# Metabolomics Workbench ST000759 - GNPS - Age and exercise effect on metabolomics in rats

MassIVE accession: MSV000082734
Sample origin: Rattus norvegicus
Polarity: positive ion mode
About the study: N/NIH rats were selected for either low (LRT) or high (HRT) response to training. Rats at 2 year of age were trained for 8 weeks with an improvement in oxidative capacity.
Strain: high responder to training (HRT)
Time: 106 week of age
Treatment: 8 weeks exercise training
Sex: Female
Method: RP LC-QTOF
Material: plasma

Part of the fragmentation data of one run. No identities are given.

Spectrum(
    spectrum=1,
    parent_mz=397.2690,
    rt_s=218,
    peakList=[
    (88.1076,41),
    (88.1163,184),
    (100.1123,533),
    (155.0307,248),
    (161.1356,37),
    (173.0413,531),
    (216.9534,43),
    (276.9283,98),
    (277.0112,98),
    (284.2944,99),
    (285.1669,633),
    (310.1787,104),
    (323.2274,736),
    (337.2409,1000),
    (337.3235,108),
    (351.3241,111),
    (380.3198,115)
]
)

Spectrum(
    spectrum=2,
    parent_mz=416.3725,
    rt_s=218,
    peakList=[
    (57.0736,27),
    (88.1124,564),
    (97.0650,35),
    (100.1146,74),
    (111.0425,57),
    (119.0870,126),
    (120.0913,103),
    (129.0543,81),
    (157.0875,34),
    (174.1535,172),
    (175.0088,24),
    (175.0151,35),
    (183.1013,36),
    (219.1731,159),
    (247.2052,63),
    (283.2561,90),
    (283.2768,60),
    (296.1958,62),
    (299.1582,46),
    (333.1860,33),
    (338.0873,16),
    (343.1290,33),
    (381.3399,175),
    (399.2517,214),
    (399.3181,36),
    (399.3388,291),
    (399.3660,71),
    (416.3723,1000)
]
)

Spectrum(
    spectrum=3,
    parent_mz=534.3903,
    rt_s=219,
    peakList=[
    (88.1119,559),
    (97.0740,7),
    (115.0547,23),
    (143.1169,118),
    (144.1182,89),
    (256.3007,34),
    (369.0300,41),
    (397.0284,28),
    (397.0500,56),
    (418.1471,58),
    (419.1535,43),
    (427.0860,44),
    (433.1694,29),
    (439.1237,173),
    (474.1904,15),
    (474.2980,15),
    (517.4425,32),
    (534.3890,1000)
]
)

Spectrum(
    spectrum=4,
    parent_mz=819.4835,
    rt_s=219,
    peakList=[
    (219.1733,60),
    (220.0970,19),
    (263.1052,11),
    (306.1074,60),
    (429.2391,170),
    (524.2757,88),
    (740.0671,16),
    (742.4414,1000),
    (801.5062,11),
    (819.4950,356)
]
)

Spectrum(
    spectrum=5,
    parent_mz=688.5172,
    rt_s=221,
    peakList=[
    (89.0618,13),
    (105.0701,24),
    (133.0853,28),
    (149.0235,31),
    (167.0298,12),
    (177.1092,16),
    (221.1369,9),
    (245.1015,12),
    (279.1609,11),
    (285.1693,23),
    (391.2853,90),
    (395.2065,15),
    (403.2161,11),
    (411.2027,14),
    (413.2170,17),
    (415.2467,12),
    (431.2262,90),
    (459.2726,9),
    (503.3052,137),
    (511.2451,29),
    (549.2690,46),
    (551.2825,136),
    (626.2949,9),
    (653.3345,8),
    (671.3404,189),
    (671.3870,14),
    (671.4987,29),
    (688.5187,1000)
]
)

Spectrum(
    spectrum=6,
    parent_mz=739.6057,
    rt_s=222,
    peakList=[
    (88.1130,110),
    (214.9867,41),
    (275.0054,41),
    (349.2725,51),
    (349.3285,76),
    (381.2972,1000),
    (413.2656,529),
    (425.3127,37),
    (443.3203,48),
    (527.3365,47),
    (531.3370,111),
    (559.3298,116),
    (619.3504,237),
    (652.3472,49),
    (652.3679,33),
    (679.3141,43),
    (679.3675,489),
    (679.5016,21),
    (680.4769,21),
    (708.4084,22),
    (739.5959,393)
]
)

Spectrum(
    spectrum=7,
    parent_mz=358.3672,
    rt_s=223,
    peakList=[
    (88.1141,30),
    (91.0565,17),
    (102.1271,9),
    (106.0860,10),
    (167.0879,11),
    (182.0793,7),
    (207.0867,11),
    (215.0240,7),
    (228.0920,20),
    (229.0431,31),
    (239.0838,8),
    (247.0566,25),
    (265.0589,16),
    (298.3071,39),
    (298.3340,9),
    (313.1452,7),
    (313.3203,9),
    (314.3424,7),
    (323.3305,15),
    (340.3561,83),
    (341.0930,634),
    (341.2991,19),
    (358.3672,1000)
]
)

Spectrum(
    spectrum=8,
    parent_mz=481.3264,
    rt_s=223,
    peakList=[
    (57.0745,14),
    (83.0827,12),
    (88.1135,49),
    (89.1167,36),
    (95.0896,12),
    (109.0999,13),
    (113.0011,45),
    (169.0260,207),
    (187.0372,26),
    (256.9999,14),
    (271.2680,11),
    (327.2894,1000),
    (421.2711,483),
    (423.3264,14),
    (439.2779,11),
    (446.3665,22),
    (463.3171,312),
    (481.3281,249)
]
)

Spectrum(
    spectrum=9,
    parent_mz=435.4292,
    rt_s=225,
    peakList=[
    (55.0578,34),
    (59.0642,29),
    (83.0835,28),
    (83.0888,50),
    (88.1136,250),
    (100.1128,888),
    (107.0854,16),
    (125.0641,17),
    (126.1049,34),
    (181.0741,20),
    (239.1284,58),
    (285.2963,76),
    (348.3214,92),
    (352.1543,42),
    (352.1962,64),
    (375.2462,44),
    (375.2667,102),
    (400.3399,30),
    (418.1612,46),
    (418.1761,31),
    (435.4321,1000)
]
)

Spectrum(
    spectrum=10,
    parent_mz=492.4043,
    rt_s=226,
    peakList=[
    (60.0835,20),
    (100.1132,29),
    (101.1165,20),
    (102.1289,1000),
    (149.0252,12),
    (307.1102,21),
    (363.1697,41),
    (419.2343,29),
    (475.2961,38),
    (492.4026,493)
]
)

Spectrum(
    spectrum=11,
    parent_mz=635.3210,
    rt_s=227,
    peakList=[
    (59.0656,14),
    (163.1054,34),
    (219.1674,20),
    (219.1805,10),
    (245.0997,28),
    (250.1603,21),
    (279.1201,37),
    (284.3046,45),
    (351.2277,8),
    (351.2436,8),
    (361.0995,38),
    (411.0717,18),
    (467.1290,19),
    (467.1428,52),
    (499.1478,10),
    (500.1558,20),
    (523.1959,226),
    (545.3128,31),
    (573.1888,42),
    (579.2377,21),
    (579.2601,152),
    (579.2833,42),
    (579.2987,11),
    (618.1962,11),
    (635.3259,1000)
]
)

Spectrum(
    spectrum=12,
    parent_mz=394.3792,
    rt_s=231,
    peakList=[
    (59.0622,1000),
    (59.0895,38),
    (72.0911,24),
    (84.0856,39),
    (113.1369,30),
    (127.0877,37),
    (133.0871,27),
    (149.0229,339),
    (150.0267,502),
    (151.0289,597),
    (151.0997,35),
    (152.0295,232),
    (167.0382,75),
    (168.0374,42),
    (169.0375,87),
    (170.0398,25),
    (195.1236,122),
    (263.1462,31),
    (264.1546,31),
    (282.1765,103),
    (307.1765,58),
    (311.1403,25),
    (311.1688,41),
    (334.0021,26),
    (334.1440,26),
    (334.3040,26),
    (377.3368,131),
    (394.3788,687)
]
)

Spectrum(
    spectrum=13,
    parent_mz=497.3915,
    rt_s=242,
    peakList=[
    (59.0633,166),
    (88.1180,28),
    (104.1083,36),
    (178.1057,25),
    (184.0731,145),
    (185.0791,65),
    (206.1310,27),
    (377.0507,36),
    (377.2021,32),
    (398.3365,28),
    (409.2229,28),
    (414.2756,28),
    (415.2744,170),
    (416.3978,43),
    (420.3554,57),
    (437.2820,29),
    (437.3369,114),
    (444.3900,44),
    (453.2505,38),
    (453.2753,25),
    (462.3735,35),
    (462.3914,37),
    (462.4089,39),
    (479.3270,71),
    (480.3701,33),
    (480.3939,48),
    (480.4127,32),
    (497.3943,1000)
]
)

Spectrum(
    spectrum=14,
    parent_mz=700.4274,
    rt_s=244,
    peakList=[
    (100.1061,5),
    (213.1473,8),
    (219.1754,8),
    (220.1712,16),
    (227.1255,12),
    (310.1318,9),
    (310.2386,9),
    (310.3147,34),
    (399.2346,5),
    (399.2465,16),
    (427.2664,5),
    (482.2527,18),
    (482.2710,19),
    (640.1346,22),
    (640.1613,121),
    (640.1832,40),
    (659.2827,61),
    (665.4379,7),
    (682.4980,21),
    (700.4274,1000)
]
)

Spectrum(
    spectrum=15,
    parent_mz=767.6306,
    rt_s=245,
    peakList=[
    (59.0510,14),
    (117.0917,48),
    (175.1325,59),
    (233.1741,62),
    (291.2166,51),
    (330.1055,17),
    (349.2629,11),
    (377.2217,11),
    (377.3213,26),
    (407.2993,16),
    (413.2659,45),
    (483.3527,1000),
    (483.4005,11),
    (548.2725,17),
    (750.5352,10),
    (750.6069,439),
    (767.6318,751)
]
)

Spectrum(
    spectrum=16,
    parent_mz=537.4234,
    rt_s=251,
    peakList=[
    (59.0631,136),
    (88.1124,19),
    (141.0959,15),
    (146.1586,22),
    (281.0556,29),
    (327.9695,20),
    (375.2543,19),
    (375.2733,19),
    (375.2935,16),
    (391.2483,22),
    (417.2860,109),
    (417.3083,19),
    (433.2938,145),
    (451.3128,22),
    (477.2013,24),
    (477.2284,39),
    (477.2633,24),
    (477.2914,35),
    (477.3404,39),
    (479.3517,13),
    (493.2534,17),
    (493.3176,17),
    (504.1125,13),
    (519.3039,14),
    (519.3875,18),
    (519.4518,14),
    (520.1244,18),
    (537.4213,1000)
]
)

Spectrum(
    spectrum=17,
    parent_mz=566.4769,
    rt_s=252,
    peakList=[
    (88.1137,303),
    (100.1133,26),
    (104.1066,12),
    (121.1016,10),
    (184.0705,10),
    (195.1256,10),
    (219.1736,16),
    (286.1722,9),
    (311.2958,19),
    (369.3476,39),
    (387.3192,13),
    (413.2697,18),
    (464.3852,49),
    (479.3775,45),
    (479.3970,10),
    (503.3781,16),
    (506.1954,10),
    (506.2101,24),
    (506.2790,25),
    (507.2530,28),
    (531.3459,12),
    (531.4263,12),
    (531.4500,12),
    (548.3752,67),
    (549.3559,42),
    (549.4363,13),
    (549.4625,26),
    (566.4765,1000)
]
)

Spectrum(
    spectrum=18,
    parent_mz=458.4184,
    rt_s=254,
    peakList=[
    (88.1128,1000),
    (89.1132,28),
    (133.0880,34),
    (135.1151,67),
    (156.0330,31),
    (163.1516,40),
    (165.0886,31),
    (173.0396,74),
    (174.0464,65),
    (175.1444,32),
    (189.1593,103),
    (191.1787,64),
    (215.1795,29),
    (285.1608,41),
    (286.1689,119),
    (315.1760,32),
    (375.2107,28),
    (397.2863,125),
    (398.2926,972),
    (399.2478,49),
    (416.3051,40),
    (423.3578,249),
    (441.1700,41),
    (441.2656,31),
    (441.3242,62),
    (441.3752,86),
    (441.4058,31),
    (458.4128,994)
]
)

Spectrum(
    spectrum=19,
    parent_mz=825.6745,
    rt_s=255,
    peakList=[
    (117.0910,38),
    (175.1317,68),
    (184.0714,12),
    (219.1753,10),
    (233.1737,52),
    (291.2163,42),
    (349.2560,25),
    (354.1433,10),
    (407.2970,15),
    (413.2678,15),
    (435.3437,12),
    (541.3912,1000),
    (807.5546,34),
    (808.4874,14),
    (808.6467,309),
    (825.6722,743)
]
)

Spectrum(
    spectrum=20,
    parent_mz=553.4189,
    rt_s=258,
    peakList=[
    (59.0636,179),
    (85.1043,20),
    (163.0602,27),
    (184.0670,47),
    (203.1848,8),
    (216.0574,23),
    (321.0966,19),
    (326.3469,10),
    (413.2554,43),
    (431.8138,44),
    (433.1390,33),
    (492.2444,12),
    (493.1827,24),
    (493.2360,94),
    (493.2643,24),
    (493.3096,39),
    (500.4556,123),
    (509.1849,36),
    (518.4630,145),
    (518.5032,12),
    (535.4564,61),
    (536.4771,111),
    (553.4241,1000)
]
)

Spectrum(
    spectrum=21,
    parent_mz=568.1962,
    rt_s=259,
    peakList=[
    (73.0482,33),
    (147.0665,42),
    (184.0715,25),
    (207.0286,82),
    (221.0854,31),
    (223.0621,130),
    (237.0788,475),
    (266.9961,262),
    (281.0501,701),
    (297.0822,72),
    (326.9629,29),
    (341.0152,127),
    (355.0695,706),
    (371.1008,1000),
    (399.3127,89),
    (415.0258,24),
    (415.0417,135),
    (429.1014,47),
    (445.1183,82),
    (445.9084,29),
    (497.4328,24),
    (503.1106,305),
    (519.1356,648),
    (533.4415,31),
    (533.4545,25),
    (551.1489,38),
    (551.1731,26),
    (568.1910,875)
]
)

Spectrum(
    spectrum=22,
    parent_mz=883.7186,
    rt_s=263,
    peakList=[
    (117.0912,35),
    (175.1319,66),
    (233.1740,63),
    (291.2147,44),
    (349.2560,33),
    (407.3001,25),
    (465.3441,11),
    (599.4333,1000),
    (866.6879,350),
    (883.7144,888)
]
)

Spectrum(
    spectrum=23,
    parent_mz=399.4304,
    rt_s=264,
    peakList=[
    (57.0720,39),
    (59.0643,23),
    (83.0875,22),
    (88.1132,1000),
    (101.0983,26),
    (129.0540,22),
    (143.0075,23),
    (173.0983,20),
    (185.0863,13),
    (199.0702,101),
    (207.1014,13),
    (255.1846,15),
    (256.9630,30),
    (299.1614,239),
    (304.3078,19),
    (312.1824,16),
    (312.3248,72),
    (322.3214,21),
    (338.3371,40),
    (338.9692,85),
    (339.3459,303),
    (340.3445,40),
    (340.3621,13),
    (354.3358,60),
    (381.3145,97),
    (382.3692,15),
    (382.3900,18),
    (399.4300,351)
]
)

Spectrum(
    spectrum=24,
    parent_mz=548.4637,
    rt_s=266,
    peakList=[
    (88.1135,1000),
    (119.0879,87),
    (129.0518,67),
    (177.0551,121),
    (184.0734,48),
    (201.1128,62),
    (201.1219,100),
    (273.1710,126),
    (313.2354,223),
    (383.3321,155),
    (401.2203,212),
    (401.3374,71),
    (431.3897,55),
    (443.3529,331),
    (444.3105,56),
    (461.3333,57),
    (461.3583,337),
    (461.3780,95),
    (467.3836,57),
    (468.3979,95),
    (489.2564,415),
    (513.3716,60),
    (530.2657,61),
    (530.4185,61),
    (531.2583,122),
    (531.2815,294),
    (531.3495,233),
    (531.3892,101)
]
)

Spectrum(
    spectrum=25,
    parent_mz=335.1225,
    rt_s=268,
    peakList=[
    (149.0249,181),
    (152.0637,13),
    (205.0857,60),
    (223.0930,23),
    (252.1356,8),
    (256.9674,59),
    (335.1244,1000)
]
)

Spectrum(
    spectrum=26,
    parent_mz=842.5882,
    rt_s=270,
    peakList=[
    (184.0735,120),
    (360.3282,5),
    (413.2657,8),
    (414.2654,14),
    (451.3773,11),
    (452.3755,9),
    (505.3310,6),
    (524.3719,5),
    (806.5670,6),
    (824.5762,210),
    (839.9037,7),
    (842.5870,1000)
]
)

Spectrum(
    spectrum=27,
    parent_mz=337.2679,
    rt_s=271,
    peakList=[
    (59.0604,113),
    (59.0665,29),
    (152.0477,189),
    (194.0965,53),
    (216.9511,197),
    (236.1460,1000),
    (238.1484,473),
    (254.1487,244),
    (254.1892,244),
    (279.0944,511),
    (321.3160,172)
]
)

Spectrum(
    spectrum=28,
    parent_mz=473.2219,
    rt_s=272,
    peakList=[
    (117.0112,13),
    (147.0201,114),
    (147.1163,32),
    (159.0211,15),
    (165.0309,44),
    (210.9908,26),
    (229.0015,37),
    (305.0331,42),
    (361.0949,99),
    (361.1897,13),
    (387.1438,11),
    (413.2666,75),
    (417.1586,1000),
    (473.2212,513)
]
)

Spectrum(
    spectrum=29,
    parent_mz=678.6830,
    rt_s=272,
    peakList=[
    (88.1102,14),
    (241.2295,7),
    (250.1772,15),
    (303.3059,42),
    (304.3133,42),
    (305.2990,63),
    (321.3231,26),
    (322.3169,61),
    (323.3008,17),
    (323.3376,26),
    (324.3206,26),
    (338.3426,372),
    (339.3428,732),
    (340.3478,746),
    (341.0933,138),
    (341.1675,27),
    (341.3535,250),
    (618.1714,102),
    (618.1919,12),
    (633.3154,36),
    (678.6868,1000)
]
)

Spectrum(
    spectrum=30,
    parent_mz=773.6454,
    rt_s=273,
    peakList=[
    (184.0728,338),
    (185.0784,59),
    (195.0705,35),
    (372.1021,32),
    (376.2843,79),
    (391.2849,111),
    (419.2943,34),
    (435.3260,34),
    (435.4065,268),
    (436.3097,1000),
    (436.3526,71),
    (436.4052,227),
    (497.3433,28),
    (713.4111,149),
    (756.4545,91),
    (773.6403,618)
]
)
